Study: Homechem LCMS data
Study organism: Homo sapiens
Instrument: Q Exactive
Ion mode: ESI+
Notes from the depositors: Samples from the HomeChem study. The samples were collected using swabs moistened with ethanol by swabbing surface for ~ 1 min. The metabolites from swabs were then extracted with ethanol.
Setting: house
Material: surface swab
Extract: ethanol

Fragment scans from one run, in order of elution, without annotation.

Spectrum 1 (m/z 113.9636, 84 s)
113.9636:364  108.9582:214  91.0573:24
90.9476:1000  86.0601:22

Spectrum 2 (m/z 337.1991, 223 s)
337.1983:1000  319.1893:68  279.1560:102
135.0804:50  133.1010:49  125.0961:50
125.0596:61  123.0805:68  121.1012:46
119.0852:50  109.0647:76  107.0856:71
99.0440:54  95.0854:57  95.0492:58
93.0700:54  87.0441:53  81.0701:70

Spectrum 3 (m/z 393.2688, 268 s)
393.2636:1000  233.1148:744  223.1325:469
205.1222:728  163.1116:527  149.0960:533
135.0802:551  127.1115:775  125.0960:701
123.0803:687  121.1011:532  119.0857:462
109.0648:572  107.0854:697  99.0440:549
95.0855:478  93.0698:563  83.0491:488

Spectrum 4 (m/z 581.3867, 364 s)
563.3723:1000  285.0206:497  161.1327:511
156.0117:506  147.1172:566  145.1016:594
135.1169:616  133.1015:505  121.1016:664
119.0858:543  109.1015:957  107.0859:877
105.0701:541  95.0858:844  93.0702:657
87.0442:554  83.0859:469  81.0701:602

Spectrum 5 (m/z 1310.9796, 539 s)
957.4805:53  825.3369:56  761.5228:46
569.4661:58  487.2661:47  445.2616:45
233.1759:53  231.1950:80  178.8515:47
175.1330:57  173.1535:1000  117.0908:403
115.1117:645  115.0752:70  101.0958:119
86.9612:44  81.0698:43  81.0649:44
